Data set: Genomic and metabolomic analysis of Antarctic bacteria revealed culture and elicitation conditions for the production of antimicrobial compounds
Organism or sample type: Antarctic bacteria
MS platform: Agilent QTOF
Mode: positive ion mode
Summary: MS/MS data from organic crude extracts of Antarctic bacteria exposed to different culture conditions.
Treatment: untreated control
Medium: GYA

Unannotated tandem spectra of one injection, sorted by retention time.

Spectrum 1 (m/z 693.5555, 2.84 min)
322.1381 25
426.3327 17
601.3173 11
659.0673 15
690.5933 5
691.2347 9
693.5602 999

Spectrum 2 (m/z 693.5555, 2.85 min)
59.0522 17
89.0621 24
111.0398 10
117.0920 16
119.0909 8
173.1144 6
191.1259 15
235.1512 12
247.0839 11
293.1909 9
320.0993 12
336.2290 21
338.2442 35
353.1802 14
357.2728 10
561.1409 7
601.1373 7
614.2814 9
648.1058 11
678.4410 26
686.9818 13
693.5646 999

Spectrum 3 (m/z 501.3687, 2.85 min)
81.0327 112
171.1321 255
256.1909 41
289.1589 51
357.0532 38
400.9972 29
431.3021 73
443.9896 48
445.1790 29
470.2236 108
485.3466 67
489.0494 330
494.4759 124
501.3677 999

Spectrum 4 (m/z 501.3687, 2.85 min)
57.0672 207
102.0910 100
119.0840 258
130.9713 142
147.0614 88
165.0857 184
219.1035 195
265.1964 102
273.1216 90
305.2267 91
330.2119 126
342.0132 289
343.0066 126
383.3387 123
385.2780 160
400.9914 379
403.2956 125
417.1259 318
485.1881 107
485.3508 284
489.0563 129
501.3732 999

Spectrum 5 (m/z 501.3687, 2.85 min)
68.0552 999
73.0466 993
169.9861 366
216.8418 324
217.1532 120
281.0574 133
384.9516 66
400.9765 423
456.1807 50
486.3427 85
501.3668 578

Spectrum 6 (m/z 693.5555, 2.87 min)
182.0747 6
247.0918 14
693.5655 999

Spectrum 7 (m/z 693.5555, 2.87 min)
89.0592 6
247.0814 10
270.9825 6
398.0544 10
421.3055 6
547.1286 8
587.1564 5
647.2977 6
693.5643 999

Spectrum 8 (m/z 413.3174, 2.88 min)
119.0826 193
205.1897 138
305.1013 163
396.4211 108
413.3203 999

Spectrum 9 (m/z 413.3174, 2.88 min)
107.9648 164
119.0836 56
231.1864 123
234.1505 87
326.9597 255
327.9730 56
328.9568 35
360.2141 120
366.4025 71
379.2354 60
396.1792 64
407.4979 16
413.3221 999

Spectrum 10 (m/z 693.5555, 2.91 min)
88.0509 12
119.0871 8
133.0837 9
247.0806 11
251.1738 8
411.2767 13
438.2459 14
451.3141 21
465.3121 10
529.5320 11
609.3498 12
614.5400 10
641.4160 7
689.7399 10
693.5630 999

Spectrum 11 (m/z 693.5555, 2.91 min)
59.0307 20
59.0483 48
60.0533 32
95.0887 32
107.0847 28
119.0581 35
131.0738 13
185.1176 33
205.1120 13
223.1297 18
309.2735 19
310.1554 14
311.2953 44
412.2864 27
593.3691 11
630.5157 20
675.5383 14
676.3052 25
689.3315 13
689.5257 13
690.2576 14
693.5596 999

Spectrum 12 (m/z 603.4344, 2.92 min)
57.0317 153
161.9190 162
188.1075 115
239.1355 161
362.1653 80
367.2826 161
372.1030 53
385.7731 55
465.0274 71
515.2830 78
547.2466 47
557.4931 97
569.3290 62
582.3730 66
597.9310 198
598.4423 253
603.4410 999

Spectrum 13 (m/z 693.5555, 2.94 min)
661.3234 9
689.9118 7
693.5637 999

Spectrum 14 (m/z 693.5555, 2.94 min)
168.1055 9
195.1810 9
231.1016 12
237.1543 14
251.1241 13
311.3012 7
312.2848 30
323.2498 13
330.1591 15
360.2197 11
425.2867 19
543.1685 8
586.1412 11
605.3794 23
623.3178 21
630.1610 8
632.4569 41
675.5463 7
677.4080 5
679.4793 20
690.8590 6
693.5590 999

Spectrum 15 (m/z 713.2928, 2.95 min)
59.0479 22
72.0836 26
131.0674 10
239.1631 10
242.2816 21
328.1724 13
329.0950 19
341.0049 11
374.3001 10
415.2288 10
434.3231 14
474.3110 19
475.3302 18
478.2918 12
509.2320 12
599.4944 12
609.9947 9
647.3355 27
652.2139 11
660.2834 16
670.4438 15
713.2999 999

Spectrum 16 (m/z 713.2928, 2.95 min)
57.0693 61
64.9728 39
71.0861 36
74.0461 49
81.0713 33
89.0615 36
95.0868 59
119.0833 33
120.0855 44
242.2878 37
265.2077 57
266.3130 47
362.1859 45
364.1962 50
396.1371 32
398.0474 38
474.0660 30
475.3356 37
486.3580 33
547.1812 57
695.2896 38
713.3002 999

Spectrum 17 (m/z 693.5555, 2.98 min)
111.0877 15
159.1370 11
419.2822 16
420.2658 24
447.2844 32
563.4949 34
606.3032 11
641.3670 46
693.5641 999

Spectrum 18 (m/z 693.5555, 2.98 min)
59.0504 30
81.0286 30
112.0474 30
151.0977 47
234.1196 32
309.2853 8
310.9051 16
311.2953 63
395.1960 24
435.2287 22
458.1313 6
479.2964 17
514.3209 17
541.5162 7
545.2820 11
608.9972 27
654.1987 47
661.9068 7
693.5630 999

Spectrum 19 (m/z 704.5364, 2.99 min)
59.0500 21
154.0458 58
155.0474 8
198.1654 6
303.1164 7
311.2898 11
358.2992 11
368.2449 11
403.9744 17
434.2951 12
529.3113 6
537.1827 6
551.5078 6
573.4709 13
621.3209 9
638.9158 7
663.4534 11
674.4746 11
689.4716 10
699.0397 13
704.5427 999

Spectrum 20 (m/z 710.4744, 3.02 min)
95.0686 25
119.0875 37
239.1597 60
251.1616 92
265.0892 28
278.1792 71
391.2396 38
440.9583 17
447.3101 12
448.1091 31
580.0977 37
625.4019 43
643.4060 28
661.4322 68
662.4239 64
664.4415 14
667.3140 6
695.4462 24
697.0762 51
710.4819 999

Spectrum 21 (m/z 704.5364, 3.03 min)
114.0605 14
123.1164 9
154.0484 68
501.2563 9
551.5200 6
573.4778 9
636.2458 6
647.7871 5
661.4407 6
704.5425 999

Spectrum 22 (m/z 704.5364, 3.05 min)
83.0818 7
85.0650 8
154.0475 76
290.9905 7
412.3005 10
422.3592 12
434.2788 14
449.2957 12
480.3179 25
492.2880 9
552.4926 10
570.0670 5
573.5159 6
574.4730 19
675.4226 22
694.4703 8
700.3870 6
701.2841 6
701.4856 9
704.5425 999

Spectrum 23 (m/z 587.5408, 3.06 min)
160.0336 6
587.5485 999

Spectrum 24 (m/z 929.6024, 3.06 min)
159.1329 12
458.8269 28
495.4212 35
518.0768 15
617.1351 39
816.6265 51
868.6931 27
923.8679 16
924.5027 11
926.7733 11
929.6118 999

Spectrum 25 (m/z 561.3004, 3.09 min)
466.9676 29
542.0010 6
561.3070 999

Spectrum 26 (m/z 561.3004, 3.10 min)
147.0617 13
159.0800 9
363.6586 10
544.2580 39
557.1508 9
561.3068 999

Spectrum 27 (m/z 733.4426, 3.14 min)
256.1693 215
339.7314 137
345.7914 29
435.2684 152
671.7508 33
724.6155 29
726.5582 81
728.5505 45
729.6185 33
733.4456 999

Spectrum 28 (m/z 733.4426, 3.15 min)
142.1699 61
299.2193 49
478.4851 69
611.2001 29
661.4042 162
731.1257 79
733.4507 999

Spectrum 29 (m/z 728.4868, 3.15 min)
71.0879 265
133.8255 77
223.1318 235
281.0518 153
282.0560 413
388.0721 30
471.2720 242
582.4201 167
636.2637 78
661.4393 205
661.4598 140
662.4272 134
679.4364 128
688.3531 140
692.8945 80
728.4962 999

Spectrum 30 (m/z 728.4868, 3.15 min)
82.0356 332
110.0617 205
141.0850 252
149.1277 160
203.1288 240
226.9443 395
257.1718 208
335.2174 342
387.2697 207
388.2780 572
418.3814 280
432.0638 129
434.2970 162
447.2964 129
466.3151 282
467.3265 126
491.0229 267
644.4142 123
662.4240 205
673.4551 108
680.4276 246
728.4778 999

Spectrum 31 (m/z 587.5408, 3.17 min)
586.4420 5
587.5486 999
587.8284 6
587.9509 5

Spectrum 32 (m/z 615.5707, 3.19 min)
97.1020 12
262.1698 10
305.2687 13
306.2578 6
399.2815 5
533.2781 5
613.5536 9
615.5781 999

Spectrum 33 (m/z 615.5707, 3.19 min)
151.0984 15
212.1081 12
260.0964 6
297.0936 6
311.2891 8
415.7698 21
432.1498 9
485.3917 22
555.1941 17
572.3933 5
612.8164 6
615.5785 999

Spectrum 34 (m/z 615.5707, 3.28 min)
95.0840 18
241.1984 6
433.2217 9
562.5516 8
599.2571 11
600.5448 5
613.5519 5
613.6216 8
613.7104 6
615.5776 999

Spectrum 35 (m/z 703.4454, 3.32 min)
703.4554 999

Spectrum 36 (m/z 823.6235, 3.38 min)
119.0839 16
778.5251 6
821.1191 6
823.6329 999

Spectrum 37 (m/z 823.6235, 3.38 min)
185.0982 19
205.0658 5
398.2317 23
549.3511 6
583.6003 8
823.6317 999

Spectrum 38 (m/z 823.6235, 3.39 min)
59.0461 13
85.1002 17
87.0475 20
119.0827 26
133.0869 11
265.9677 13
281.0454 8
281.1440 8
379.4090 9
475.3431 26
505.3687 30
511.4191 14
549.3550 17
549.3751 24
550.3889 7
553.1194 7
555.4300 7
677.3581 17
711.3445 8
769.9614 11
808.2773 8
823.6315 999

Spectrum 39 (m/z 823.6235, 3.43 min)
229.8942 10
567.0781 11
756.4671 25
757.2051 11
787.0558 8
818.2262 8
823.6305 999

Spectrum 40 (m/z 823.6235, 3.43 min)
60.0362 10
85.0998 22
234.1815 20
237.1487 15
370.1242 22
374.7611 25
534.7970 8
780.9524 9
787.6287 15
819.3740 8
819.7699 8
820.1352 12
823.6282 999

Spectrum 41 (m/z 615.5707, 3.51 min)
57.0295 15
157.1152 12
344.0292 6
377.2819 33
528.3832 7
592.8799 34
599.5031 15
612.2863 8
615.5775 999

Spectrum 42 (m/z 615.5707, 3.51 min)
73.0458 10
88.0440 36
96.0841 9
111.0811 11
169.0757 12
177.1090 20
238.9465 19
242.2887 14
250.1770 12
334.3093 19
338.3353 8
351.3580 11
376.2627 63
384.2486 18
439.1435 7
445.2694 22
590.1659 6
597.6082 32
613.5703 7
615.5764 999

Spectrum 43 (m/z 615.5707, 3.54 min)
99.0832 12
212.8691 10
289.7023 6
302.2736 7
323.1837 16
450.9316 16
528.3389 7
615.5764 999

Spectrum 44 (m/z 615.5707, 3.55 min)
86.0958 999
87.0432 827
105.0023 751
175.1512 271
241.2646 316
242.2778 400
249.0795 635
258.2475 335
291.1527 307
331.1873 594
338.3479 510
353.3492 539
355.3617 510
376.2498 888
377.2589 765
395.3258 344
450.1849 533
475.4347 639
507.9623 529

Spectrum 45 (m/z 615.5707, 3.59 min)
71.0833 9
95.0831 8
119.0810 49
277.2110 18
331.1838 42
355.2967 20
376.2812 12
443.0028 24
477.3150 15
599.5705 11
615.5795 999

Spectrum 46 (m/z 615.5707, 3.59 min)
55.0518 838
57.0316 244
57.0674 841
69.0664 275
85.0650 252
87.0440 295
95.0839 875
97.0601 601
149.1355 629
149.9941 298
163.1089 634
175.1455 562
187.1508 999
246.1303 604
325.0965 188
334.2298 915
336.3219 329
338.3416 219
376.3170 265
377.2534 478
502.2526 167
573.3376 512

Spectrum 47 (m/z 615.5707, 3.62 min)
61.0087 7
337.3329 5
541.2906 7
581.5887 6
615.5796 999

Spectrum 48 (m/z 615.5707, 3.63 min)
70.0621 11
83.0511 12
111.0395 13
222.0264 7
250.1719 11
269.2206 18
355.3698 8
376.2570 5
526.4732 6
558.2620 12
615.5790 999

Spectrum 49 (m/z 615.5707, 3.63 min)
93.0710 487
107.0820 408
109.0987 134
165.0527 726
175.1297 256
182.1473 762
193.1287 999
219.0831 684
263.2679 172
287.7458 602
331.1826 275
334.2984 573
336.3195 760
355.3606 575
376.2557 711
377.2697 201
382.3095 587
396.3644 225
573.3719 476

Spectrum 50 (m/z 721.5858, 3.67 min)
59.0608 8
89.0621 17
182.0579 14
184.0560 17
478.9431 15
549.9269 5
572.1318 7
587.0029 8
719.4771 9
719.8659 6
721.5944 999

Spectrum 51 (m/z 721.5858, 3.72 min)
59.0603 7
117.0889 8
151.1654 10
176.1393 6
271.2089 62
271.2436 6
373.3243 10
621.4041 18
708.2690 5
713.0708 10
715.3447 6
715.5221 33
716.0203 15
717.7430 7
718.1960 8
719.9951 8
721.5927 999

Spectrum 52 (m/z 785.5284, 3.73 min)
175.1316 12
183.0916 10
312.7567 10
341.7918 6
373.2057 10
607.4612 7
665.4645 6
785.5369 999

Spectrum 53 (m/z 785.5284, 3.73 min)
59.0516 22
71.0469 14
87.0417 12
127.0696 29
203.1241 19
219.1800 7
430.9128 12
505.1454 5
506.5172 19
531.3558 7
534.8358 16
543.3085 25
668.4114 6
697.4400 9
715.5129 7
785.5359 999

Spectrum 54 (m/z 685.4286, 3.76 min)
685.4379 999

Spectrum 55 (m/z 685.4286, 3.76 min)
437.2043 6
685.4374 999

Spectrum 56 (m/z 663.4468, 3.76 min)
57.0698 158
58.0741 33
171.0785 11
251.0482 33
307.1172 17
311.2834 11
327.0784 60
328.0910 13
363.1665 16
383.1429 174
384.1416 13
439.2044 436
440.2072 180
441.2117 18
495.2673 999
496.2690 503
497.2691 65
540.3605 11
551.3312 129
552.3311 46
553.3377 15
608.3917 13

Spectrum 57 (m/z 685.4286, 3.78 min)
685.4391 999
685.6164 9
685.7679 6

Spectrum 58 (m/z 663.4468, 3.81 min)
57.0695 322
147.1160 13
251.0441 24
291.0701 22
307.1074 31
309.2683 18
327.0790 83
363.1596 19
383.1380 221
384.1335 83
384.1544 46
439.2013 493
440.2064 140
441.2028 36
441.2179 24
495.2660 999
496.2700 306
497.2669 133
498.2674 33
551.3281 190
552.3330 68
553.3450 16

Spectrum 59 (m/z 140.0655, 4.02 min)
53.0010 48
74.0953 14
80.9934 22
81.0553 34
82.0614 17
83.9339 11
85.9313 12
96.0780 441
96.9206 7
97.0806 46
97.9203 11
98.0742 15
100.8949 10
112.0862 14
119.1420 7
123.0512 8
126.0539 9
140.0680 999

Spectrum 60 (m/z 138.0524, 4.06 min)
55.9350 19
57.9340 17
58.0569 26
65.0351 15
70.0662 14
71.9377 24
72.9371 69
81.9372 536
83.9368 43
90.9462 21
92.0531 65
94.0636 91
96.0786 155
96.9216 48
96.9350 27
96.9951 17
109.9500 29
112.0882 29
113.8727 16
121.0474 20
130.0614 26
138.0544 999

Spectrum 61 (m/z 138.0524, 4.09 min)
56.9408 16
72.9367 172
81.9376 999
82.9389 35
83.9294 22
83.9402 12
84.9316 17
93.9714 12
94.0660 44
96.0789 98
96.9225 23
96.9415 36
98.0601 18
100.9330 20
109.9408 35
109.9609 18
110.8859 14
112.0889 34
112.8755 17
112.9190 18
136.0390 21
138.0546 862

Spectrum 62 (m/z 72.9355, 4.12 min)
55.0548 344
55.9359 415
56.9433 161
72.9383 999

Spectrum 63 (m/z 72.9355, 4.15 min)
55.9351 113
56.9437 89
57.3088 25
72.9367 999

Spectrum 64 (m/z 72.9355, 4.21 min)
55.9340 999
56.9430 166
